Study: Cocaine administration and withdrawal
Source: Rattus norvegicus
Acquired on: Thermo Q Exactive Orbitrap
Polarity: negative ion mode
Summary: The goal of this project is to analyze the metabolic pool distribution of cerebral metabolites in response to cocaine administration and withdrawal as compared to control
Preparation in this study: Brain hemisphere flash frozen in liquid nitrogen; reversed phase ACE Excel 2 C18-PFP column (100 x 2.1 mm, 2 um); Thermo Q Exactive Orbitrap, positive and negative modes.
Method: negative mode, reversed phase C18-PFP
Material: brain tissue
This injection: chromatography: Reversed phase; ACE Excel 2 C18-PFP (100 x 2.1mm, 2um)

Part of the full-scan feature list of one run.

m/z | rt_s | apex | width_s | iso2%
291.2 | 278 | 8.1e3 | 4 | -
187.1 | 278 | 7.7e3 | 2 | -
388.3 | 278 | 5.9e3 | 9 | -
621.5 | 278 | 2.5e4 | 2 | 17
424.3 | 278 | 7.7e3 | 4 | -
446.3 | 278 | 6.8e3 | 4 | -
949.2 | 278 | 6.5e3 | 4 | -
784.6 | 278 | 6.0e3 | 4 | -
463.4 | 279 | 7.2e3 | 3 | -
338.2 | 279 | 6.9e3 | 5 | -
586.9 | 279 | 3.6e4 | 2 | 14
398.9 | 279 | 1.8e4 | 2 | -
609.3 | 279 | 1.7e4 | 1 | -
378.1 | 279 | 1.4e4 | 2 | -
421.2 | 279 | 8.5e3 | 2 | -
504.8 | 279 | 7.8e3 | 2 | -
631.3 | 279 | 6.6e3 | 1 | -
653.3 | 279 | 5.9e3 | 3 | -
236.2 | 279 | 5.7e3 | 2 | -
377.1 | 280 | 2.9e4 | 4 | -
299.3 | 280 | 1.9e4 | 2 | -
227.2 | 280 | 9.6e3 | 5 | -
671.3 | 280 | 6.3e3 | 3 | -
861.4 | 280 | 6.0e3 | 3 | -
628.8 | 280 | 5.9e3 | 4 | -
417.1 | 280 | 2.6e4 | 4 | -
439.2 | 280 | 1.9e4 | 2 | -
689.3 | 280 | 7.3e3 | 2 | -
376.4 | 280 | 7.3e3 | 3 | -
416.4 | 280 | 6.8e3 | 5 | -
787.5 | 280 | 6.5e3 | 4 | -
795.1 | 280 | 6.2e3 | 3 | -
667.3 | 280 | 1.2e4 | 3 | -
522.6 | 280 | 1.0e4 | 3 | -
375.2 | 280 | 7.5e3 | 2 | -
795.5 | 280 | 6.8e3 | 4 | -
457.2 | 280 | 6.2e3 | 3 | -
645.1 | 280 | 6.1e3 | 4 | -
772.5 | 280 | 5.8e3 | 4 | -
278.3 | 281 | 5.7e3 | 2 | -
